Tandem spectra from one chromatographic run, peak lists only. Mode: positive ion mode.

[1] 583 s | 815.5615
Ion m/z;Relative
278.2462;0.6
634.5801;1.5
635.5826;0.6
652.5875;1.3
653.5939;0.6
815.5614;100.0

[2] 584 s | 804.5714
Ion m/z;Relative
117.0906;69.5
175.1327;54.4
389.2511;83.5
447.2944;100.0
505.3342;84.1
563.3762;64.6
621.4206;63.9
679.4609;55.0
737.5054;43.3
802.8868;59.3

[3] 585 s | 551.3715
Ion m/z;Relative
174.0731;9.0
203.0921;3.6
249.0647;3.3
250.0626;2.3
264.2661;8.5
282.2762;2.7
307.1034;2.5
389.2447;2.8
549.3779;2.5
551.3715;100.0

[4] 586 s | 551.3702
Ion m/z;Relative
175.0695;2.4
204.0869;2.5
209.0385;2.3
249.0625;2.5
262.1470;3.0
365.1355;2.3
481.2280;2.8
549.3792;2.7
549.4366;3.0
551.3714;100.0

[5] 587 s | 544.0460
Ion m/z;Relative
117.0908;10.5
261.1452;100.0
262.1527;7.7
313.2032;10.6
337.1056;12.7
389.2530;19.0
409.2717;7.0
447.2941;11.4
448.2952;6.6
467.3156;13.6

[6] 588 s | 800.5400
Ion m/z;Relative
115.0748;14.7
117.0906;17.1
389.2531;18.8
447.2927;21.5
505.3339;16.7
563.3807;15.0
621.4188;18.0
679.4645;12.8
737.5026;12.0
800.5388;100.0

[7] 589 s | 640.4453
Ion m/z;Relative
284.2689;2.6
325.1978;4.2
337.0974;5.4
411.3635;2.6
430.2834;2.5
637.4936;5.2
640.4434;100.0

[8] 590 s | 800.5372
Ion m/z;Relative
117.0907;5.7
186.1251;4.6
389.2501;9.2
447.2907;11.8
505.3329;7.8
563.3783;5.6
621.4232;7.7
679.4651;4.7
737.5016;5.6
800.5395;100.0

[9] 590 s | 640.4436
Ion m/z;Relative
325.2020;2.2
637.4789;1.6
638.4857;1.4
640.4456;100.0

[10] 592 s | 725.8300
Ion m/z;Relative
117.0913;4.4
137.1056;2.8
262.2540;7.9
280.2661;2.4
640.4446;3.3
723.2524;3.3
725.8314;100.0

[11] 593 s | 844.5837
Ion m/z;Relative
337.1036;1.2
365.1372;0.7
442.2546;0.7
798.4957;0.5
841.5808;0.6
841.9166;1.9
842.2499;1.7
842.5701;1.1
844.5820;100.0

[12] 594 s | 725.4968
Ion m/z;Relative
175.1331;5.3
250.2545;6.0
262.2542;27.8
263.2592;10.8
280.2633;6.7
337.1052;8.5
544.5084;7.9
640.9489;4.7
722.5338;6.7
725.4952;100.0

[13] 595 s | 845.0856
Ion m/z;Relative
841.5779;0.9
841.9210;0.9
843.0708;0.7
843.5115;0.9
843.5748;12.0
845.0843;100.0

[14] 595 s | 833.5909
Ion m/z;Relative
115.0743;42.1
117.0905;99.3
175.1330;52.0
389.2516;85.4
447.2920;100.0
505.3369;76.6
563.3755;76.1
621.4208;58.1
679.4589;73.7
737.5025;53.1

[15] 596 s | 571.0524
Ion m/z;Relative
191.0184;2.7
204.0980;1.8
232.1115;2.1
249.0615;2.4
261.1123;1.5
337.1074;2.5
505.3384;1.6
563.3781;2.0
569.4678;1.8
571.0527;100.0

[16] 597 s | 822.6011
Ion m/z;Relative
87.0445;34.1
99.0798;31.6
108.0856;77.1
115.0749;55.7
117.0906;90.9
137.1065;39.3
157.1236;47.5
166.1266;31.6
175.1324;100.0
233.1748;53.6

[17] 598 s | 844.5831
Ion m/z;Relative
843.5752;9.7
844.0775;8.8
844.5825;100.0

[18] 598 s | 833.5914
Ion m/z;Relative
117.0905;90.0
175.1321;64.2
186.1230;43.4
389.2508;93.8
447.2937;100.0
505.3355;88.4
563.3772;83.4
621.4203;67.7
679.4608;65.7
737.5021;50.0

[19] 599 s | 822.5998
Ion m/z;Relative
87.0436;38.5
99.0789;21.1
108.0854;46.0
115.0753;49.4
117.0908;100.0
137.1065;35.2
157.1216;39.5
166.1271;17.0
175.1324;87.6
233.1743;43.7

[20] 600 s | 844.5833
Ion m/z;Relative
563.3738;0.5
844.5829;100.0

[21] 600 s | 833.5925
Ion m/z;Relative
117.0903;74.2
175.1321;58.4
389.2517;88.3
447.2929;100.0
505.3354;92.2
563.3792;81.7
621.4198;77.7
679.4617;68.4
737.5062;59.8
830.0605;60.1

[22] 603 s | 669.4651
Ion m/z;Relative
250.8596;1.8
325.2000;1.7
337.1051;2.0
365.1400;2.7
666.5438;2.7
669.4665;100.0

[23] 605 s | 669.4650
Ion m/z;Relative
325.1966;2.1
337.1065;1.8
666.4568;1.5
667.4056;2.2
669.4677;100.0

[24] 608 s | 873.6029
Ion m/z;Relative
117.0915;0.5
186.1244;0.6
190.8992;0.6
337.0992;0.6
505.3384;0.7
873.6035;100.0

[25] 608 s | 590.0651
Ion m/z;Relative
174.0746;1.5
232.1113;1.3
481.2234;1.5
539.2689;1.2
563.3735;1.3
590.0649;100.0

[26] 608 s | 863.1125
Ion m/z;Relative
117.0906;86.0
175.1329;84.6
389.2517;100.0
447.2918;97.8
505.3346;58.9
563.3755;86.2
621.4172;78.1
679.4632;84.3
737.4993;60.1
795.5437;59.1

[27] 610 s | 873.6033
Ion m/z;Relative
872.5958;11.0
873.0961;10.0
873.4221;0.9
873.6035;100.0
873.7408;0.7

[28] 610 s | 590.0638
Ion m/z;Relative
142.9382;2.2
174.0706;1.5
175.0683;1.0
203.0923;2.5
337.1052;1.2
389.2536;1.1
467.3055;0.9
505.3330;1.7
563.3715;1.5
590.0649;100.0

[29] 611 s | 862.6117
Ion m/z;Relative
117.0910;79.2
175.1326;71.8
389.2518;82.1
447.2923;100.0
505.3346;86.1
563.3761;72.9
621.4200;70.9
679.4604;79.3
737.5035;57.5
795.5462;60.3

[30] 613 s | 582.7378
Ion m/z;Relative
117.0916;54.2
313.1978;54.3
331.2089;39.1
380.2477;44.4
389.2513;85.7
409.2668;67.7
438.2883;74.1
447.2926;100.0
467.3074;55.2
496.3297;39.6

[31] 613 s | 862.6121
Ion m/z;Relative
117.0905;83.0
175.1325;74.8
389.2518;87.9
447.2932;98.3
505.3351;100.0
563.3790;90.9
621.4222;76.1
679.4630;71.9
737.5032;62.5
795.5432;59.3

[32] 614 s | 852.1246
Ion m/z;Relative
87.0434;27.1
99.0805;37.3
108.0856;60.1
115.0752;38.6
117.0905;100.0
137.1063;31.5
157.1212;42.8
175.1316;96.2
233.1746;43.5
291.2170;18.1

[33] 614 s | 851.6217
Ion m/z;Relative
87.0437;38.6
99.0809;34.9
108.0856;77.5
115.0748;49.7
117.0904;100.0
137.1058;21.8
157.1210;39.5
166.1265;19.4
175.1319;82.0
233.1746;38.5

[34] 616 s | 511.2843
Ion m/z;Relative
117.9612;6.1
142.9378;100.0
318.7884;9.8
336.7969;6.2
363.7897;16.0
379.7902;4.8
381.7967;6.5
406.7956;5.5
408.7879;11.9
426.8007;4.6

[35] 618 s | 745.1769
Ion m/z;Relative
149.0622;1.6
175.1366;1.7
679.4629;1.8
745.1786;100.0

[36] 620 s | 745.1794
Ion m/z;Relative
117.0918;1.8
232.1086;1.5
337.1099;2.1
369.3427;1.6
745.1771;100.0

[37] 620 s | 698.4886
Ion m/z;Relative
696.5010;2.7
698.4872;100.0

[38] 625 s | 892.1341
Ion m/z;Relative
117.0903;97.6
175.1321;80.3
389.2532;80.5
447.2910;90.3
505.3351;93.9
563.3776;96.0
621.4182;100.0
679.4605;94.4
737.5043;99.6
795.5462;71.2

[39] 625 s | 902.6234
Ion m/z;Relative
69.0446;0.6
117.0911;1.0
186.1237;0.6
447.2957;0.5
505.3347;0.6
563.3696;0.7
621.4216;0.9
737.5034;0.9
795.5363;0.7
902.6237;100.0

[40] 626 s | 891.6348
Ion m/z;Relative
117.0901;98.7
186.1226;57.4
389.2512;76.0
447.2929;100.0
505.3349;71.9
563.3763;74.5
621.4194;83.4
679.4614;88.0
737.5031;63.1
795.5435;60.4

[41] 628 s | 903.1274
Ion m/z;Relative
901.6172;3.6
903.1263;100.0

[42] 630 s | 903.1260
Ion m/z;Relative
117.0902;0.6
621.4205;0.7
679.4666;0.5
901.6167;1.7
903.1271;100.0

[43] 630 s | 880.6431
Ion m/z;Relative
87.0431;20.3
108.0852;82.0
115.0749;38.2
117.0902;100.0
137.1065;40.8
157.1212;50.5
166.1275;23.7
175.1329;95.2
233.1742;61.6
367.2713;20.0

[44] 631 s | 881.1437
Ion m/z;Relative
87.0438;12.7
99.0803;17.9
108.0858;36.5
115.0757;36.4
117.0905;100.0
137.1052;19.2
157.1216;21.7
175.1323;66.8
233.1745;43.4
367.2726;13.7

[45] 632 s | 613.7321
Ion m/z;Relative
115.0754;11.8
249.0634;15.0
447.2863;11.0
505.3375;10.3
563.3760;10.8
610.0787;42.0
610.3454;22.0
610.4125;100.0
610.7453;43.9
611.3434;14.3

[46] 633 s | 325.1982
Ion m/z;Relative
115.9640;30.8
116.9712;26.9
192.8735;31.6
215.8884;100.0
220.8685;42.2
230.8678;41.0
233.8983;59.4
238.8772;35.5
243.8851;63.1
261.8945;34.4

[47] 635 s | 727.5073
Ion m/z;Relative
108.0863;15.3
117.0902;18.9
157.1223;8.7
166.1271;15.9
233.1734;9.4
447.2895;7.6
563.3718;11.4
621.4084;10.7
725.5010;7.9
727.5103;100.0

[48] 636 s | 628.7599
Ion m/z;Relative
174.0699;1.6
203.0918;2.6
233.1105;1.7
261.1342;2.5
307.1061;1.6
317.1723;17.6
318.1746;1.8
540.2726;1.8
626.0363;1.8
628.7590;100.0

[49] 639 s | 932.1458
Ion m/z;Relative
99.0782;0.9
157.1229;1.4
235.1614;0.9
447.3056;0.9
679.4672;0.9
737.4984;1.0
795.5515;1.3
930.5610;0.9
930.6332;11.4
932.1473;100.0

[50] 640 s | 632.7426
Ion m/z;Relative
247.0476;4.1
305.0901;3.6
505.3331;3.4
621.4296;4.0
628.7583;4.6
629.0939;36.5
629.4269;100.0
629.7632;57.9
630.0981;21.9
630.4242;7.3

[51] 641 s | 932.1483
Ion m/z;Relative
117.0897;1.0
186.1250;0.8
233.1737;0.7
447.2962;1.0
564.3795;0.7
679.4691;1.3
680.4594;0.9
795.5351;0.8
930.6406;5.7
932.1461;100.0

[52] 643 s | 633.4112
Ion m/z;Relative
174.0730;29.6
247.0487;22.7
249.0612;19.3
423.1848;18.1
447.2926;24.8
621.4174;31.8
629.4257;22.1
629.7628;60.3
630.0957;100.0
630.4311;31.1

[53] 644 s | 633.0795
Ion m/z;Relative
174.0701;8.9
365.1408;8.2
505.3358;7.6
563.3795;9.8
621.4228;9.4
629.0931;10.0
629.4282;78.5
629.7628;100.0
630.0980;46.3
630.4276;14.0

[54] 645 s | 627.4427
Ion m/z;Relative
155.0788;5.0
174.0720;5.8
203.0930;9.0
232.1129;10.5
249.0644;6.1
261.1319;5.9
505.3319;6.7
542.0109;8.1
624.0353;100.0
625.0387;19.5

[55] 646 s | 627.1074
Ion m/z;Relative
155.0796;3.7
174.0710;8.5
203.0933;5.0
479.9943;3.8
541.0120;3.5
542.0085;13.0
560.0191;4.3
623.0300;7.5
624.0345;100.0
625.0389;14.7

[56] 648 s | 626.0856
Ion m/z;Relative
394.9707;2.4
456.9923;2.3
477.9960;3.0
478.9917;3.9
540.0082;3.4
541.0095;11.2
559.0182;4.1
622.0289;7.2
623.0321;100.0
624.0337;22.1

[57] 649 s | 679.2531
Ion m/z;Relative
117.9588;6.2
337.1031;41.0
338.1047;10.0
365.1361;100.0
366.1394;15.8
367.1439;3.1

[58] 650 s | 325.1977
Ion m/z;Relative
115.9643;36.5
210.8842;34.5
215.8880;100.0
217.8847;36.7
220.8678;47.0
230.8674;54.7
233.9007;72.2
235.8948;29.8
243.8836;66.4
261.8944;33.1

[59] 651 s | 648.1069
Ion m/z;Relative
117.9595;4.3
174.0734;3.8
189.0045;2.2
203.0921;3.4
249.0684;2.7
337.1034;46.7
338.1054;9.2
380.2428;2.3
438.2906;2.3
648.1058;100.0

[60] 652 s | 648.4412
Ion m/z;Relative
117.0902;1.9
117.9588;2.5
191.0216;1.7
337.1044;53.1
338.1069;6.5
387.2374;1.6
447.2984;1.7
563.3723;2.0
621.4205;2.6
648.4406;100.0

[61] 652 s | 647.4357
Ion m/z;Relative
115.0753;5.1
155.0779;8.3
175.0687;6.8
175.1299;5.1
203.0928;6.6
232.1112;8.9
337.1049;74.8
338.1093;8.9
505.3251;6.5
647.4343;100.0

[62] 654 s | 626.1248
Ion m/z;Relative
476.9963;2.2
477.9877;2.7
478.9921;3.3
540.0049;2.9
541.0086;10.1
542.0142;2.3
559.0198;3.6
622.0280;8.2
623.0323;100.0
624.0341;20.3

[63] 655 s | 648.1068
Ion m/z;Relative
117.0882;1.0
203.0923;1.6
249.0645;0.9
337.1043;8.4
338.1107;1.2
447.2954;1.1
496.3316;0.8
505.3348;1.1
621.4213;1.1
648.1059;100.0

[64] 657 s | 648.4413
Ion m/z;Relative
117.0896;1.1
117.9589;0.8
249.0601;0.8
337.1057;8.2
338.1070;1.4
409.2635;0.9
447.2882;1.1
496.3239;0.8
505.3313;0.9
648.4410;100.0

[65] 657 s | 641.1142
Ion m/z;Relative
313.1998;41.7
380.2452;84.5
389.2491;65.9
409.2660;73.7
438.2893;100.0
447.2925;68.3
467.3101;70.3
496.3289;78.4
505.3342;50.8
525.3486;40.7

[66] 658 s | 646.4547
Ion m/z;Relative
117.0903;43.5
174.0706;40.3
203.0927;56.3
232.1145;47.4
337.1030;100.0
389.2502;41.3
447.2916;32.8
467.3067;29.6
505.3353;33.4
621.4215;33.8

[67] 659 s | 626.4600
Ion m/z;Relative
117.0909;3.6
477.9922;2.4
478.9898;2.9
540.0079;2.8
541.0087;11.0
542.0066;2.4
559.0162;2.9
622.0269;2.5
623.0316;100.0
624.0334;25.6

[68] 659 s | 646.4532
Ion m/z;Relative
155.0786;24.2
174.0710;37.3
203.0914;28.7
232.1110;33.8
261.1315;33.1
337.1034;100.0
389.2498;25.0
447.2945;18.8
467.3057;22.1
621.4155;25.9

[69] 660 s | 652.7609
Ion m/z;Relative
174.0712;11.5
191.0158;9.6
247.0467;9.6
337.1047;100.0
338.1086;20.4
505.3330;11.6
648.7730;11.9
649.1109;47.6
649.4462;64.9
649.7766;25.3

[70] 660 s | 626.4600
Ion m/z;Relative
117.0910;4.1
456.9888;2.8
476.9962;2.2
478.9914;4.1
541.0092;11.2
542.0125;2.5
559.0162;2.7
622.0328;2.2
623.0314;100.0
624.0345;26.0

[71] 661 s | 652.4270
Ion m/z;Relative
337.1037;60.9
338.1074;14.7
505.3333;7.2
563.3821;6.2
621.4195;9.0
648.4410;12.4
648.7745;78.0
649.1096;100.0
649.4428;53.1
649.7786;12.5

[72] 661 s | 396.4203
Ion m/z;Relative
105.0709;7.2
115.9611;5.8
121.0998;5.3
147.1159;9.5
152.9957;5.0
159.1150;5.1
394.3457;4.3
396.4184;100.0

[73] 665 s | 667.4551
Ion m/z;Relative
87.0401;1.7
115.0749;4.4
115.9636;4.6
117.9586;5.6
232.1153;2.6
365.1384;2.4
621.4145;1.9
648.4434;3.9
665.4581;2.1
667.4540;100.0

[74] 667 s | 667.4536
Ion m/z;Relative
115.9624;1.3
117.9582;1.4
337.1044;1.5
365.1372;1.5
505.3367;0.9
648.1169;1.2
648.7736;1.2
663.5660;1.0
664.4818;1.3
667.4537;100.0

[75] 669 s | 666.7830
Ion m/z;Relative
117.9593;2.3
203.0891;3.0
365.1427;2.4
366.1398;2.1
409.2662;4.0
438.2911;3.1
467.3130;2.3
505.3343;3.2
663.4698;3.0
666.7809;100.0

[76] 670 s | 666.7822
Ion m/z;Relative
115.9627;3.7
438.2915;2.3
445.2626;2.4
447.2916;2.5
467.3068;3.6
563.3795;2.7
621.4090;2.6
663.4626;3.1
664.4666;3.4
666.7822;100.0

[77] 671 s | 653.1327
Ion m/z;Relative
99.0794;6.1
115.9650;5.3
117.9595;6.1
137.1045;5.7
157.1212;5.5
175.1319;5.9
337.1045;100.0
338.1102;22.1
563.3750;7.1
621.4164;5.1

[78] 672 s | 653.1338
Ion m/z;Relative
87.0438;4.8
108.0854;9.0
117.0905;13.4
157.1216;5.4
175.1316;6.4
337.1046;100.0
338.1071;20.3
389.2467;4.1
447.2992;8.5
505.3365;6.3

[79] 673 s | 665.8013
Ion m/z;Relative
389.2512;66.2
409.2620;38.2
438.2941;43.3
447.2873;81.4
467.3054;49.2
467.8083;38.4
505.3326;43.9
563.3785;43.7
663.1133;39.5
663.4665;100.0

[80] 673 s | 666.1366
Ion m/z;Relative
175.1322;29.7
389.2470;70.3
409.2659;100.0
438.2909;59.4
467.3033;40.8
467.8105;28.9
496.3256;39.3
505.3351;30.3
563.3798;51.0
663.4620;52.1

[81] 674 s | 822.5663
Ion m/z;Relative
667.4538;3.3
668.1332;2.3
668.8098;1.8
764.1873;4.7
764.5185;7.7
764.8599;5.0
765.1909;1.9
822.5676;100.0

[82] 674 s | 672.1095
Ion m/z;Relative
249.0623;3.0
505.3354;3.2
621.4191;5.0
667.7900;9.1
668.1230;15.2
668.4545;100.0
668.7925;84.2
669.1262;44.1
669.4602;15.8
672.1127;11.8

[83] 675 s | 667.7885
Ion m/z;Relative
666.7830;2.1
667.1176;2.4
667.2449;0.6
667.4542;91.7
667.6768;0.5
667.7885;100.0
668.1232;63.0

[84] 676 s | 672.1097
Ion m/z;Relative
249.0575;2.6
563.3722;2.8
667.7901;9.8
668.1215;18.8
668.4573;100.0
668.7913;90.4
669.1264;42.7
669.4562;7.8
669.8008;4.8
672.1135;10.3

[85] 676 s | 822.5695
Ion m/z;Relative
337.1011;2.3
667.4526;5.3
667.7878;5.5
668.1268;6.9
763.8330;1.9
764.1967;5.6
764.5250;7.9
764.8665;4.2
765.1923;5.3
822.5661;100.0

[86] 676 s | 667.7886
Ion m/z;Relative
666.7852;0.9
667.1165;1.0
667.4542;91.4
667.6309;0.5
667.7889;100.0
668.1237;64.0

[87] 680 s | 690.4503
Ion m/z;Relative
667.4552;83.2
667.7896;94.8
668.1227;50.2
668.4577;21.8
686.4413;12.8
686.8002;33.5
687.1360;43.0
687.4474;100.0
687.8008;15.4
688.4460;14.1

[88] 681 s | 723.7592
Ion m/z;Relative
607.3882;2.0
667.4531;14.3
667.7864;17.1
668.1202;11.1
668.4556;4.7
668.7884;2.5
685.4378;100.0
686.4407;32.7
687.4434;6.5

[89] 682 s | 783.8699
Ion m/z;Relative
337.1097;2.8
667.4557;11.8
667.7894;8.6
668.1389;2.7
764.1910;3.1
764.5421;3.4
781.1841;7.6
781.6141;3.3
782.1987;3.4
783.8715;100.0

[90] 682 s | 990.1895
Ion m/z;Relative
667.4528;3.0
667.7914;3.1
990.1902;100.0

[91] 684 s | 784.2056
Ion m/z;Relative
667.4528;9.2
667.7882;14.0
668.1239;4.0
668.7850;3.8
764.1969;4.9
764.5344;7.8
764.8609;5.6
781.1796;4.9
782.1857;8.2
784.2054;100.0

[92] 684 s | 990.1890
Ion m/z;Relative
337.1045;5.3
990.1888;100.0

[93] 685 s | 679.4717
Ion m/z;Relative
337.1034;35.9
338.1019;11.3
365.1337;65.3
366.1386;14.1
379.2376;8.0
438.2888;19.8
676.7830;73.4
677.1179;100.0
677.4529;70.6
677.7881;22.5

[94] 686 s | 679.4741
Ion m/z;Relative
115.0745;8.6
337.1055;39.4
365.1360;81.1
366.1396;14.1
438.2847;8.7
676.7853;85.9
677.1206;100.0
677.4587;55.6
677.7880;27.0
679.4681;7.9

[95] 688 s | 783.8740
Ion m/z;Relative
667.4563;2.0
667.7870;1.4
668.4604;1.8
686.8115;2.0
687.4653;1.5
781.1963;3.1
782.1849;1.7
783.8712;100.0

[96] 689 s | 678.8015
Ion m/z;Relative
337.1057;54.1
365.1357;100.0
366.1358;23.3
380.2431;19.6
409.2676;18.2
438.2897;19.5
467.3028;12.8
467.8083;13.4
676.7848;92.7
677.1171;84.2

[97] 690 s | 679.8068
Ion m/z;Relative
337.1047;56.3
365.1367;100.0
366.1389;26.0
409.2675;23.2
438.2873;31.2
467.3088;33.3
676.7859;45.3
677.1213;73.8
677.4529;55.9
677.7911;25.5

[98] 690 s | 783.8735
Ion m/z;Relative
115.9633;1.6
467.3137;1.5
686.8010;1.4
687.1295;2.3
687.4619;1.7
764.1873;1.5
765.1992;1.4
781.1830;1.9
782.1891;2.2
783.8731;100.0

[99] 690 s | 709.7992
Ion m/z;Relative
365.1353;38.5
366.1423;16.9
686.4625;13.0
686.7955;74.0
687.1342;100.0
687.4679;58.1
687.8032;37.1
688.1431;15.7
707.1743;13.9
708.1719;13.7

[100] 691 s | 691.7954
Ion m/z;Relative
667.4515;29.5
667.7916;21.8
668.1192;11.8
687.1448;8.1
687.4673;13.6
687.8080;14.3
688.1379;100.0
688.4731;65.8
688.8119;15.7
691.7976;47.1

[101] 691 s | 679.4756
Ion m/z;Relative
337.1041;43.3
365.1358;100.0
409.2650;26.0
438.2863;32.0
467.3078;40.3
467.8110;25.7
496.3321;30.8
525.3494;35.7
676.7888;60.3
677.1181;81.2

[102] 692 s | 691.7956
Ion m/z;Relative
667.4582;10.4
667.7950;9.8
668.1258;11.4
687.4703;12.6
687.8058;23.3
688.1378;100.0
688.4760;75.4
688.8079;37.1
689.1430;9.8
691.7942;46.9

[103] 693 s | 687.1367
Ion m/z;Relative
685.4423;0.9
687.1360;100.0

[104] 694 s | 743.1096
Ion m/z;Relative
226.9468;3.7
337.1021;5.5
676.5884;3.9
686.8033;71.5
687.1321;100.0
687.3842;3.7
687.4698;49.3
687.8143;9.0
688.1442;12.3

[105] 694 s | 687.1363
Ion m/z;Relative
686.1329;1.5
686.4609;1.7
686.8017;88.9
687.0125;0.6
687.1359;100.0
687.4710;64.8

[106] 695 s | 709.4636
Ion m/z;Relative
365.1358;15.0
686.7998;85.9
687.1370;100.0
687.4716;73.3
687.8036;27.6
688.1380;10.4
705.8132;4.0
706.1457;8.3
706.4940;4.9
707.1675;6.8

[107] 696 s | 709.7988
Ion m/z;Relative
365.1336;11.5
686.8021;90.4
687.1348;100.0
687.4722;67.8
687.8047;30.7
688.1426;15.1
706.1475;4.9
706.4758;6.1
706.8207;4.2
707.1705;4.0

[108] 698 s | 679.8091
Ion m/z;Relative
117.0914;44.1
337.1041;42.0
365.1375;66.3
380.2439;52.9
389.2490;45.4
409.2672;59.0
438.2897;76.2
467.3108;100.0
496.3267;54.4
496.8311;47.1

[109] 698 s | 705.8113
Ion m/z;Relative
218.9193;2.2
226.9451;2.6
365.1349;13.2
686.8033;90.2
687.1372;100.0
687.4702;67.0
687.8071;26.4
688.1376;8.3
688.4672;6.0
705.8112;53.4

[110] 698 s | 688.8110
Ion m/z;Relative
686.8013;82.6
687.1362;100.0

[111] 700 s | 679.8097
Ion m/z;Relative
117.0904;58.8
365.1375;100.0
380.2454;61.1
389.2487;54.0
409.2680;87.1
438.2865;68.2
438.7905;53.1
447.2956;63.7
467.3074;99.6
467.8141;56.1

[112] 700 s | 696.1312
Ion m/z;Relative
129.9856;6.5
226.9547;10.7
233.0750;17.1
437.2787;11.4
438.2822;6.6
629.4470;24.8
630.4632;8.3
692.4597;7.9
693.1197;8.1
696.1320;100.0

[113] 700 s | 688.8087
Ion m/z;Relative
686.8015;85.7
687.1362;100.0

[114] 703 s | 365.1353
Ion m/z;Relative
90.9757;15.7
129.9868;8.9
158.9628;15.1
243.0990;5.2
365.1356;100.0

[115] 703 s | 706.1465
Ion m/z;Relative
158.9637;2.2
265.9593;3.2
365.1335;8.6
366.1359;2.2
686.8011;56.0
687.1347;57.9
687.4704;34.4
687.8035;12.8
688.1398;6.2
706.1450;100.0

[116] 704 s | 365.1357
Ion m/z;Relative
85.9950;5.4
90.9757;21.0
158.9638;7.2
365.1353;100.0

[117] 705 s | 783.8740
Ion m/z;Relative
129.9880;0.7
226.9501;0.8
686.8058;2.8
687.1373;2.0
687.4756;2.1
778.9380;0.7
779.1179;0.8
781.1806;0.8
782.1956;1.3
783.8723;100.0

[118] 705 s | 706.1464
Ion m/z;Relative
90.9759;1.6
158.9647;1.6
226.9524;2.0
365.1368;7.9
686.8018;38.1
687.1343;44.5
687.4713;19.7
687.8105;8.7
688.1384;3.4
706.1489;100.0

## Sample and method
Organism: Homo sapiens
MS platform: maXis
Study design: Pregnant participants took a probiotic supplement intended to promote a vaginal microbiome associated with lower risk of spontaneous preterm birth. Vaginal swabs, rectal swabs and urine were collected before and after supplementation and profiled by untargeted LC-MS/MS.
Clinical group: pregnant
Material: rectal swab
Method: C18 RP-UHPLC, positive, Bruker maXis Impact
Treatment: after probiotic supplement
Data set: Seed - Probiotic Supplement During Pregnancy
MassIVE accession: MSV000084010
